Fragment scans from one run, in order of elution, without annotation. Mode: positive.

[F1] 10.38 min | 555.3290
mz_array = { 121.0940, 138.0892, 153.0932, 173.1494, 240.8871, 241.2378, 278.2938, 295.1210, 295.1910, 299.0956, 311.0364, 348.1435, 363.9476, 371.1729, 385.1710, 387.1491, 389.8880, 415.1805, 417.1221, 428.2337, 455.2115, 474.1613, 488.3066, 555.3232 };
intensity_array = { 389, 338, 338, 304, 338, 338, 372, 626, 389, 304, 355, 321, 321, 321, 304, 626, 338, 541, 321, 389, 575, 321, 304, 999 };

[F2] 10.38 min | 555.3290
mz_array = { 109.0247, 117.0891, 173.1573, 249.1252, 259.9107, 275.9095, 285.0707, 295.1789, 303.1909, 310.0978, 337.0917, 385.1843, 385.9877, 387.2416, 432.7548, 474.1927, 547.2808, 555.3216 };
intensity_array = { 486, 594, 594, 945, 891, 648, 999, 540, 540, 486, 486, 486, 486, 567, 486, 540, 513, 910 };

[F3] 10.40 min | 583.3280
mz_array = { 133.0971, 183.0680, 183.0827, 199.1299, 221.1180, 223.2106, 224.8846, 227.2072, 246.1375, 288.8381, 297.1336, 322.9500, 328.2099, 382.2385, 391.3135, 417.1974, 424.9095, 433.6917, 440.3079, 442.2958, 477.8093, 484.0229, 490.2996, 501.3884, 526.2276, 537.2523, 543.9854, 565.3719 };
intensity_array = { 473, 657, 631, 552, 526, 552, 526, 710, 868, 526, 500, 710, 526, 815, 552, 500, 500, 999, 683, 762, 631, 999, 762, 500, 631, 762, 631, 972 };

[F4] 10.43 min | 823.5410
mz_array = { 229.1484, 290.9097, 425.2912, 454.1768, 479.8461, 543.8268, 586.1908, 618.6595, 656.3049, 710.9229, 712.2913, 716.3746, 723.0723, 739.3698, 745.0942, 746.2286, 746.3135, 774.4023, 777.2814, 778.9651, 783.2333, 823.5376 };
intensity_array = { 43, 67, 43, 58, 43, 67, 60, 41, 43, 43, 43, 52, 158, 39, 117, 39, 82, 43, 52, 41, 43, 999 };

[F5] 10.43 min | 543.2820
mz_array = { 138.0741, 163.8681, 178.1231, 225.0692, 229.1305, 291.2069, 328.2336, 347.1695, 357.1316, 371.1650, 373.1834, 379.1590, 389.2478, 399.2162, 416.2045, 443.3602, 459.1100, 462.0518, 462.1470, 484.7974, 485.7072, 501.3048, 503.2966, 504.0426, 543.2874 };
intensity_array = { 237, 86, 86, 71, 68, 56, 59, 62, 122, 56, 62, 246, 59, 133, 65, 53, 53, 71, 56, 199, 62, 59, 101, 77, 999 };

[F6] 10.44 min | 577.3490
mz_array = { 103.0683, 123.9420, 124.1115, 125.0584, 142.1560, 143.0657, 191.1288, 210.1879, 211.0886, 217.0314, 217.0787, 242.1039, 301.0857, 307.9058, 328.0600, 350.8171, 415.1720, 417.1790, 431.2970, 454.1869, 455.1386, 478.4258, 495.1255, 497.1109, 504.2925, 530.4304, 541.2615, 549.2870 };
intensity_array = { 461, 845, 589, 461, 666, 538, 461, 461, 691, 461, 999, 538, 563, 512, 512, 819, 794, 768, 794, 615, 717, 487, 538, 461, 512, 487, 487, 641 };

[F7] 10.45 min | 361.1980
mz_array = { 109.0240, 111.0021, 111.0084, 129.0202, 130.0701, 139.0004, 143.0832, 173.1078, 185.0831, 187.1519, 190.1096, 221.1200, 279.2827, 321.2215 };
intensity_array = { 52, 50, 117, 999, 46, 69, 145, 46, 57, 47, 77, 42, 49, 74 };

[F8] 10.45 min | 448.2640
mz_array = { 111.0898, 121.1012, 129.0231, 139.0063, 157.0225, 167.1228, 194.0708, 211.1124, 219.2127, 222.1353, 231.2386, 239.0897, 252.0567, 255.0718, 259.0881, 264.1640, 295.2486, 304.2244, 305.1419, 305.1736, 321.1783, 326.0706, 349.2254, 367.1991, 408.2460, 409.2464, 412.4158, 430.2734 };
intensity_array = { 58, 87, 125, 125, 152, 55, 58, 55, 58, 58, 96, 76, 58, 105, 149, 58, 99, 70, 58, 105, 70, 61, 102, 999, 125, 143, 70, 108 };

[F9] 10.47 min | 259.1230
mz_array = { 68.9961, 97.1026, 109.0019, 118.9140, 118.9245, 136.9333, 147.0906, 151.0458, 172.9942, 173.0349, 181.1831, 182.0539, 201.0390, 201.0530, 203.1244, 214.0184, 215.2753, 216.0832, 216.0940, 217.8561, 229.0754, 245.1237 };
intensity_array = { 999, 455, 253, 228, 607, 240, 619, 266, 266, 253, 607, 228, 291, 379, 493, 430, 303, 253, 545, 228, 569, 544 };

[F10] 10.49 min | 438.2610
mz_array = { 89.0630, 116.1076, 164.9978, 172.9879, 175.0591, 217.0516, 237.1111, 252.1523, 267.0874, 299.0803, 301.1098, 309.8034, 315.1914, 337.4048, 355.2133, 356.1774, 357.1324, 357.1609, 360.3037, 396.3806, 402.3112, 422.6515 };
intensity_array = { 473, 500, 552, 473, 683, 683, 657, 473, 631, 500, 999, 683, 473, 657, 683, 526, 473, 526, 500, 500, 736, 578 };

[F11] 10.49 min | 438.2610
mz_array = { 95.0871, 133.0883, 137.0578, 145.1136, 161.1422, 182.8882, 187.1105, 205.1307, 218.1587, 223.0670, 239.1494, 244.8399, 244.9715, 309.2246, 317.2753, 323.2554, 339.0437, 346.2234, 365.3870, 367.2253, 371.1535, 397.2353, 411.2843, 420.3746, 433.4602 };
intensity_array = { 545, 591, 477, 999, 863, 454, 454, 658, 772, 454, 500, 409, 568, 636, 500, 409, 545, 409, 409, 454, 932, 409, 432, 682, 477 };

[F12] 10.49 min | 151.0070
mz_array = { 66.0195, 69.9936, 69.9989, 78.9980, 84.9488, 94.9332, 97.9500, 97.9614, 98.9629, 108.0700, 115.9600, 115.9677, 121.0676, 122.9651, 124.9629, 124.9703, 125.1447 };
intensity_array = { 47, 999, 393, 59, 47, 54, 202, 116, 463, 52, 49, 101, 78, 83, 531, 567, 96 };

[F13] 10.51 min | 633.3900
mz_array = { 179.1098, 217.0847, 233.0872, 311.2567, 327.1146, 330.1149, 370.1799, 371.1707, 372.2546, 409.2701, 419.0860, 438.3154, 442.9639, 474.2269, 526.7723, 528.4025, 548.9111, 551.1861, 564.3458, 573.5099, 592.3505, 599.3875, 607.3676, 616.9906, 633.3824 };
intensity_array = { 311, 247, 337, 298, 234, 337, 311, 260, 883, 260, 286, 273, 234, 298, 441, 428, 324, 260, 350, 260, 324, 260, 363, 260, 999 };

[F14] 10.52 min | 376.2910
mz_array = { 95.0866, 97.1105, 110.1012, 111.0799, 112.0808, 133.1052, 137.0992, 164.0727, 191.1485, 192.9258, 223.0784, 232.1111, 233.0942, 235.1271, 249.0688, 249.1152, 267.1404, 278.1850, 285.2552, 294.8247, 303.2372, 305.2726, 318.2365, 321.2378, 331.2609, 344.2453, 349.3300, 358.3218 };
intensity_array = { 440, 369, 180, 240, 180, 699, 220, 200, 260, 240, 230, 350, 210, 260, 250, 190, 240, 300, 290, 200, 250, 330, 190, 240, 400, 210, 999, 190 };

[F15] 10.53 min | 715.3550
mz_array = { 59.0507, 89.0659, 99.1173, 255.2381, 255.2722, 266.8673, 359.8774, 375.3080, 415.2684, 437.3694, 450.3753, 499.1927, 502.1599, 529.7218, 537.3434, 546.1501, 571.1783, 577.3357, 587.4084, 624.2803, 626.9033, 633.2266, 674.3469, 674.9724, 675.0080, 695.4348, 697.2048, 715.3554 };
intensity_array = { 294, 187, 141, 120, 87, 87, 83, 91, 141, 104, 75, 228, 75, 104, 87, 75, 100, 87, 104, 79, 100, 83, 83, 87, 83, 83, 112, 999 };

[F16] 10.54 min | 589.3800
mz_array = { 88.0803, 200.2087, 249.1346, 251.1506, 255.0544, 265.1199, 276.1763, 281.1653, 291.0414, 291.2427, 317.1267, 318.0954, 320.0800, 361.1780, 371.2014, 381.2086, 408.2589, 457.1977, 460.2388, 460.2840, 465.8519, 503.1169, 522.2347, 530.7669, 531.2460, 532.2750, 550.1746, 572.4577 };
intensity_array = { 666, 317, 428, 301, 285, 317, 428, 476, 412, 460, 380, 460, 285, 301, 380, 301, 380, 380, 285, 301, 999, 285, 301, 460, 983, 460, 539, 602 };

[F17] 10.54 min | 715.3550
mz_array = { 302.8223, 407.1412, 442.8844, 466.2993, 483.6750, 489.2838, 490.9565, 493.2834, 499.1811, 499.2027, 517.7928, 531.3742, 561.1797, 588.4158, 589.2808, 590.2857, 594.1761, 605.9637, 634.4320, 634.9465, 662.6353, 663.9406, 670.1913, 675.1689, 697.4205, 707.8890 };
intensity_array = { 231, 243, 282, 307, 346, 231, 231, 231, 231, 282, 999, 256, 231, 256, 295, 474, 602, 448, 256, 231, 231, 307, 231, 231, 538, 256 };

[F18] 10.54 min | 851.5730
mz_array = { 320.9861, 371.9710, 383.2007, 404.7518, 445.0007, 486.1389, 531.2799, 589.2260, 590.9994, 666.9326, 703.3701, 724.3361, 734.2494, 764.4019, 836.7928, 851.5817 };
intensity_array = { 39, 39, 49, 51, 58, 39, 43, 39, 68, 39, 49, 43, 39, 45, 51, 999 };

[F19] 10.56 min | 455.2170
mz_array = { 80.9554, 89.9746, 136.0400, 138.0594, 147.1114, 157.0666, 224.1841, 230.9801, 283.2572, 283.8314, 286.1824, 301.2460, 305.2511, 320.2414, 328.9341, 330.8571, 342.3026, 342.7486, 352.2275, 371.1671, 391.1959, 402.3461, 413.1785, 413.2068, 414.2013, 414.2377, 415.1991, 427.2147 };
intensity_array = { 206, 299, 412, 206, 206, 247, 247, 340, 216, 196, 216, 216, 289, 258, 299, 206, 206, 371, 299, 206, 196, 206, 196, 206, 999, 206, 536, 206 };

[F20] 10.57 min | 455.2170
mz_array = { 59.9905, 140.0707, 145.1082, 189.1697, 195.1465, 215.1003, 251.1830, 257.1298, 257.1972, 283.2652, 301.1774, 307.0143, 329.1678, 329.2643, 333.1455, 337.0162, 373.1405, 395.2271, 410.2785, 414.1862, 414.2000 };
intensity_array = { 186, 213, 176, 204, 213, 232, 223, 186, 213, 167, 167, 167, 167, 167, 213, 241, 186, 241, 241, 999, 345 };

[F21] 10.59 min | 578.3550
mz_array = { 59.0615, 147.1241, 175.0806, 175.7907, 231.1045, 257.2592, 301.0754, 313.0242, 319.8215, 334.2072, 383.2372, 401.2945, 419.1779, 419.2686, 453.2389, 455.8366, 480.2473, 497.3178, 502.1416, 517.3557, 519.3577, 537.0321, 537.2938, 543.1506, 548.2578, 550.0468, 568.4290, 578.3632 };
intensity_array = { 34, 21, 16, 25, 16, 21, 19, 16, 21, 31, 44, 34, 16, 16, 22, 21, 16, 16, 16, 16, 17, 25, 19, 21, 23, 95, 25, 999 };

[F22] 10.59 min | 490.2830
mz_array = { 77.0372, 110.0232, 177.0949, 178.0712, 203.0282, 210.0821, 234.1679, 237.0896, 249.1130, 249.1275, 252.2336, 265.0998, 325.2025, 355.2224, 367.1521, 408.1834, 409.0881, 450.2334, 450.3225 };
intensity_array = { 773, 677, 806, 580, 612, 612, 580, 612, 677, 645, 677, 645, 645, 612, 999, 741, 612, 580, 709 };

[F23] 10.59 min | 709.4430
mz_array = { 255.2429, 257.1149, 263.1384, 319.2324, 407.0749, 409.1736, 412.1634, 427.2260, 440.2153, 446.7708, 453.3566, 481.0983, 495.2903, 498.8977, 502.2301, 535.9578, 558.0013, 574.6872, 589.5545, 589.9092, 624.0403, 627.7820, 635.3719, 649.4695, 652.1173, 668.2366, 691.4361, 709.4451 };
intensity_array = { 52, 44, 84, 64, 64, 44, 96, 49, 52, 59, 49, 49, 103, 44, 44, 71, 57, 52, 133, 165, 57, 47, 84, 52, 57, 52, 130, 999 };

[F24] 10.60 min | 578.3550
mz_array = { 109.1073, 171.0077, 187.1237, 198.0471, 219.2115, 255.0705, 269.0934, 273.1129, 303.1698, 339.1615, 353.1241, 372.9160, 408.7365, 415.4202, 424.1042, 424.2307, 440.5073, 459.6982, 476.2480, 480.8857, 499.3025, 518.3752, 519.3237, 531.3640, 533.2852, 542.4370, 543.3597, 546.3366 };
intensity_array = { 461, 691, 640, 512, 768, 563, 538, 512, 999, 512, 487, 461, 640, 563, 487, 487, 666, 666, 615, 487, 512, 897, 615, 487, 666, 922, 666, 538 };

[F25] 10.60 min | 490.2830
mz_array = { 81.0699, 96.0622, 133.0956, 148.0387, 159.0503, 167.1064, 228.1732, 233.1574, 239.1060, 252.1632, 265.1899, 269.1214, 277.0129, 293.1408, 311.2654, 348.0494, 352.3255, 377.0927, 401.1971, 409.1020, 409.3166, 409.8367, 418.9810, 431.0287, 449.2585, 450.2075, 459.3126 };
intensity_array = { 365, 301, 460, 476, 523, 317, 381, 317, 333, 349, 301, 286, 778, 317, 396, 507, 317, 920, 920, 286, 396, 317, 333, 999, 301, 428, 666 };

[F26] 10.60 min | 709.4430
mz_array = { 165.1091, 265.1015, 305.2567, 311.1579, 351.0706, 400.4350, 425.1570, 437.9954, 494.2729, 541.0450, 555.3174, 565.8455, 567.9940, 587.6972, 606.9181, 628.1334, 629.1035, 645.5208, 668.2366, 670.1194, 691.3965, 691.5313 };
intensity_array = { 346, 384, 442, 346, 634, 961, 404, 423, 826, 692, 980, 346, 404, 346, 346, 999, 346, 384, 346, 365, 404, 576 };

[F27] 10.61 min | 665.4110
mz_array = { 174.0696, 184.0811, 213.1119, 247.0705, 247.1380, 275.1097, 285.0471, 305.1290, 319.2448, 389.1914, 392.3300, 414.0805, 453.1833, 479.2189, 488.2132, 523.1109, 525.3080, 560.9940, 567.3103, 584.0947, 603.1965, 648.0364, 651.8021 };
intensity_array = { 391, 717, 413, 521, 521, 456, 391, 434, 413, 456, 391, 999, 586, 434, 434, 478, 391, 456, 608, 673, 434, 391, 391 };

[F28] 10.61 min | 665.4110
mz_array = { 84.0435, 112.0813, 129.1004, 133.1026, 184.0741, 201.1531, 221.0998, 347.1454, 374.0374, 381.2857, 392.9435, 399.2222, 411.1635, 482.1862, 488.2028, 505.1222, 539.1534, 566.2091, 577.6545, 584.2056, 593.9713, 621.2816, 621.7006, 630.1400 };
intensity_array = { 486, 648, 540, 567, 594, 486, 540, 486, 594, 999, 486, 648, 594, 486, 621, 540, 486, 513, 540, 567, 972, 567, 675, 783 };

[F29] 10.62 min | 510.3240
mz_array = { 164.1290, 227.2041, 229.2405, 244.0881, 257.0850, 265.1291, 298.3485, 311.2951, 312.2869, 312.3090, 387.8178, 428.9733, 469.3364, 475.2475 };
intensity_array = { 42, 72, 45, 66, 46, 46, 63, 999, 88, 128, 47, 42, 59, 42 };

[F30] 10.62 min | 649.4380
mz_array = { 125.9394, 133.0900, 140.0715, 233.1632, 260.9235, 265.1432, 321.0515, 339.3633, 350.9756, 357.1318, 365.1839, 370.9149, 383.2914, 397.2155, 407.1749, 460.9781, 468.8062, 488.7799, 504.3203, 565.1481, 568.1433, 570.3677, 596.4321, 604.2248, 607.4027, 609.1710, 622.3308, 649.4364 };
intensity_array = { 95, 105, 105, 205, 90, 105, 100, 240, 90, 120, 145, 120, 90, 125, 110, 105, 240, 165, 115, 170, 105, 120, 100, 115, 100, 100, 105, 999 };

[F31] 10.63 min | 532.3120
mz_array = { 102.0895, 102.0964, 141.0298, 216.1619, 222.0485, 278.0905, 311.2946, 311.3118, 312.2956, 316.9596, 333.0974, 356.2703, 359.1364, 359.2029, 403.3152, 404.2896, 409.3386, 410.1442, 414.1897, 459.2661, 471.3537, 489.3962, 491.3405, 492.3129, 496.2635, 515.3521, 523.1994, 525.3225 };
intensity_array = { 80, 88, 92, 92, 168, 80, 999, 235, 290, 97, 130, 101, 281, 172, 88, 80, 84, 105, 80, 113, 147, 101, 88, 80, 84, 84, 84, 168 };

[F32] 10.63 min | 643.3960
mz_array = { 89.0592, 89.0634, 133.0864, 139.0514, 258.2129, 265.1782, 303.2264, 347.9292, 349.8647, 353.2078, 382.1758, 393.2517, 403.2033, 437.2496, 448.8801, 459.2734, 482.1877, 492.7062, 511.7316, 546.1588, 548.2194, 556.3675, 576.1663, 603.2282, 626.4698, 626.5163, 627.4691, 643.4043 };
intensity_array = { 49, 58, 54, 94, 51, 65, 54, 59, 49, 54, 62, 49, 105, 51, 49, 75, 51, 54, 54, 65, 51, 57, 70, 65, 119, 65, 51, 999 };

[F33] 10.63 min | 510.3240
mz_array = { 164.1248, 191.1492, 221.1955, 311.2710, 311.2964, 312.2956, 312.3081, 367.2706, 381.8565, 385.1792, 429.1640, 469.2250, 510.3230 };
intensity_array = { 66, 81, 98, 54, 999, 81, 133, 42, 50, 100, 47, 98, 91 };

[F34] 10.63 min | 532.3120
mz_array = { 102.0905, 129.0659, 146.9689, 146.9837, 164.1561, 165.0929, 236.2163, 248.9248, 249.0669, 261.1413, 276.1945, 311.2783, 311.2977, 312.2982, 319.2630, 343.2155, 357.6741, 394.8764, 405.3127, 408.3321, 408.3469, 444.2919, 491.2180, 493.2531, 496.2507, 497.3285, 522.2899, 532.3043 };
intensity_array = { 570, 141, 268, 221, 141, 134, 161, 127, 134, 134, 175, 162, 999, 268, 175, 134, 121, 181, 161, 150, 150, 242, 181, 175, 181, 127, 134, 423 };

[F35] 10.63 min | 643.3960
mz_array = { 114.0953, 175.1032, 240.2298, 253.1438, 294.8760, 343.2212, 345.1810, 365.2643, 385.1750, 408.2541, 425.1438, 427.0737, 459.2915, 492.6761, 503.3347, 516.2784, 516.3845, 544.1456, 558.1415, 561.0998, 562.1219, 565.2535, 574.0719, 575.2807, 576.2505, 589.5526, 597.2602, 627.4792 };
intensity_array = { 274, 287, 383, 329, 999, 260, 246, 329, 287, 370, 356, 274, 356, 287, 561, 342, 342, 287, 260, 342, 260, 370, 329, 342, 274, 630, 329, 301 };

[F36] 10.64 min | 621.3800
mz_array = { 236.1067, 256.0868, 293.1935, 319.1333, 327.2631, 356.2836, 365.9830, 371.1435, 378.2272, 382.1540, 454.1796, 461.3900, 481.2559, 489.2007, 489.8467, 493.1624, 493.2307, 506.1697, 520.8805, 524.4566, 527.0679, 539.0839, 541.1481, 549.2486, 549.6911, 561.4714, 564.1488, 567.2627 };
intensity_array = { 558, 488, 488, 465, 465, 628, 488, 465, 651, 465, 488, 465, 465, 604, 441, 465, 813, 581, 511, 488, 511, 465, 674, 581, 906, 511, 999, 488 };

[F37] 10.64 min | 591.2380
mz_array = { 80.9514, 113.0932, 131.0328, 169.0332, 183.1284, 194.1170, 194.1255, 257.1754, 297.0150, 319.0731, 367.1987, 403.8236, 420.3248, 421.1580, 443.2811, 449.7431, 450.2754, 466.2033, 475.1005, 505.1425, 535.2791, 545.4284, 550.1587, 550.1780, 551.1750, 561.4236, 574.4445, 574.4770 };
intensity_array = { 339, 509, 339, 377, 565, 358, 339, 415, 396, 433, 433, 433, 848, 377, 358, 396, 396, 811, 641, 678, 396, 433, 377, 452, 377, 358, 377, 999 };

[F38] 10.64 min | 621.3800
mz_array = { 133.0872, 213.1587, 291.2448, 301.1825, 351.2154, 352.1712, 358.0984, 384.1981, 439.1584, 477.1610, 491.2152, 493.3016, 495.2242, 498.9083, 500.0038, 509.2713, 540.1511, 564.2489, 581.0414, 603.4091 };
intensity_array = { 428, 321, 714, 588, 999, 339, 482, 392, 410, 357, 339, 482, 321, 410, 588, 375, 714, 339, 517, 571 };

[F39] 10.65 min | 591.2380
mz_array = { 150.1065, 195.0103, 232.1375, 265.1248, 265.7465, 301.0248, 301.0692, 339.1548, 368.7791, 417.1281, 418.2750, 419.2768, 428.8960, 430.2380, 468.0878, 482.3008, 485.2615, 488.2084, 512.4302, 532.3065, 534.3454, 545.4180, 547.3618, 550.1866, 552.7402, 555.2259, 555.4305, 574.3072 };
intensity_array = { 224, 224, 243, 616, 177, 215, 224, 215, 271, 233, 196, 196, 243, 224, 224, 999, 289, 243, 467, 187, 196, 187, 588, 336, 187, 196, 205, 187 };

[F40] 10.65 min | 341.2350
mz_array = { 71.0547, 91.0517, 111.0784, 124.0026, 137.1313, 149.0551, 163.1920, 173.0900, 186.0834, 188.1032, 196.0984, 201.0274, 209.1189, 229.1205, 238.0420, 240.0996, 245.2157, 270.0328, 279.1459, 287.1695, 296.0070, 299.1492, 301.0848, 301.1565, 301.2183, 301.2378, 313.2191, 324.1646 };
intensity_array = { 356, 201, 155, 194, 178, 139, 139, 534, 147, 364, 163, 209, 294, 186, 163, 170, 209, 155, 155, 194, 194, 155, 999, 155, 194, 178, 155, 209 };

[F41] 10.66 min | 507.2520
mz_array = { 82.9525, 96.9224, 271.9409, 277.0641, 289.1318, 345.2032, 357.1876, 366.3424, 384.2557, 387.1922, 466.2239, 467.2245, 467.2505 };
intensity_array = { 72, 44, 61, 47, 46, 57, 70, 55, 121, 58, 999, 339, 42 };

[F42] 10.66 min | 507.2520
mz_array = { 384.2545, 407.7983, 466.2249, 467.2167, 467.2306, 467.2838 };
intensity_array = { 40, 73, 999, 112, 267, 51 };

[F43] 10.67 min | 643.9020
mz_array = { 95.0841, 133.0865, 140.0766, 216.1262, 228.2302, 242.1110, 312.9091, 345.1634, 373.2499, 426.1925, 428.0887, 436.0853, 459.2817, 460.2819, 470.9044, 483.2896, 512.2668, 551.2833, 556.2162, 560.9732, 562.0880, 565.0378, 565.2200, 570.3647, 575.3929, 600.3243, 603.2177, 643.9111 };
intensity_array = { 43, 119, 56, 85, 45, 67, 45, 60, 103, 47, 56, 47, 45, 45, 87, 63, 45, 92, 78, 52, 49, 54, 45, 45, 72, 63, 49, 999 };

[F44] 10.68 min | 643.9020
mz_array = { 80.9452, 87.0488, 107.9723, 117.9447, 140.9680, 257.2479, 265.1631, 301.1980, 361.9938, 379.7896, 456.0319, 459.2820, 465.2245, 487.3283, 503.3442, 511.9427, 516.7964, 541.1427, 562.1315, 565.2562, 603.3195, 621.4164, 627.5479, 643.9084 };
intensity_array = { 51, 100, 60, 62, 62, 54, 51, 54, 62, 68, 62, 89, 54, 68, 54, 54, 54, 51, 51, 65, 57, 76, 73, 999 };

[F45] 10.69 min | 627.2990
mz_array = { 161.1277, 177.1205, 184.0696, 250.0958, 289.1169, 301.0743, 306.2333, 307.2485, 321.2322, 348.0206, 407.2667, 419.2267, 445.1526, 484.2860, 499.9344, 527.2310, 568.2748, 569.2706, 570.2748, 581.3474, 587.1485, 587.2515, 599.3840, 605.8793, 609.3801, 615.3207, 624.8861 };
intensity_array = { 710, 815, 526, 552, 473, 552, 473, 605, 657, 526, 473, 552, 500, 631, 578, 500, 500, 578, 552, 657, 526, 526, 999, 631, 473, 500, 684 };

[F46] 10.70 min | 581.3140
mz_array = { 142.9442, 149.0237, 167.1170, 169.0406, 225.1493, 273.0707, 278.1759, 305.2471, 318.9678, 319.2728, 320.1043, 353.1132, 353.1290, 378.2279, 388.2471, 406.1376, 409.9688, 413.2728, 422.3814, 435.2742, 451.0182, 452.1092, 460.2204, 521.3647, 554.3498 };
intensity_array = { 514, 942, 571, 571, 885, 600, 657, 543, 571, 514, 543, 714, 771, 742, 999, 857, 685, 514, 600, 685, 514, 628, 685, 571, 571 };

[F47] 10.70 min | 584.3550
mz_array = { 230.1224, 233.1838, 235.1269, 243.0684, 243.2311, 303.7433, 306.2563, 329.2519, 337.8535, 351.2571, 369.1364, 374.2943, 379.2370, 384.1959, 414.9196, 453.0683, 459.2917, 486.3932, 503.0909, 506.2367, 543.3197, 554.3594 };
intensity_array = { 683, 500, 473, 500, 579, 657, 579, 631, 473, 526, 526, 526, 657, 552, 657, 999, 867, 500, 710, 946, 526, 526 };

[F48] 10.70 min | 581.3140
mz_array = { 131.0566, 152.1004, 207.0722, 235.1052, 285.2973, 305.1823, 305.2492, 313.2080, 370.0545, 375.2163, 409.3378, 419.2813, 435.2628, 435.2839, 436.2695, 436.2847, 458.2085, 459.1407, 459.8009, 500.1602, 500.1926, 501.2328, 524.2871, 535.3991, 540.3963, 563.3171, 571.4841, 581.3198 };
intensity_array = { 64, 37, 98, 71, 59, 43, 36, 43, 34, 39, 48, 53, 130, 34, 69, 69, 94, 37, 39, 50, 50, 66, 43, 37, 50, 41, 37, 999 };

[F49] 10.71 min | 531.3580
mz_array = { 80.9540, 107.9705, 133.0847, 133.0898, 147.0080, 207.0641, 217.1812, 253.0911, 349.1208, 359.2984, 408.6614, 440.9840, 445.2606, 451.1734, 467.3517, 471.2527, 474.7942, 485.2371, 491.1116, 496.3054, 496.4558, 505.3470, 513.3589, 514.3367 };
intensity_array = { 486, 580, 506, 999, 329, 314, 392, 282, 314, 470, 345, 361, 314, 298, 298, 345, 533, 470, 376, 282, 329, 392, 376, 282 };

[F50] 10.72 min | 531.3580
mz_array = { 97.0681, 109.0815, 133.0879, 147.0965, 251.1668, 258.2287, 278.9599, 288.1455, 363.1404, 372.1935, 384.2145, 386.1863, 397.1807, 408.7357, 431.2173, 449.0740, 449.1335, 449.9463, 451.2038, 455.2383, 466.2909, 472.2539, 473.3058, 481.2603, 490.2058, 496.3431, 496.4637, 501.9178 };
intensity_array = { 545, 522, 500, 500, 477, 568, 454, 726, 590, 704, 477, 454, 977, 454, 500, 500, 659, 454, 454, 500, 568, 454, 500, 999, 477, 431, 500, 500 };

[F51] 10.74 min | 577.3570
mz_array = { 184.0756, 215.1487, 245.0768, 281.1353, 311.0835, 361.1919, 403.2584, 405.2204, 433.8208, 449.0815, 454.7118, 457.3509, 477.2946, 477.9333, 494.9662, 525.3518, 536.1110, 537.2056, 539.2811, 541.1555, 547.3652, 559.3395 };
intensity_array = { 627, 418, 418, 953, 465, 790, 651, 511, 442, 511, 488, 999, 511, 465, 418, 418, 418, 511, 651, 651, 418, 418 };

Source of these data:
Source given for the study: cover crops
Preparation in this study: Root exudates analyzed by UPLC coupled to Xevo G2-XS Q-TOF mass spectrometer in fast DDA mode.
Material: root exudate
Study: CoverCrop RootExudates LCMS/MS DDA
Tags: cover crops
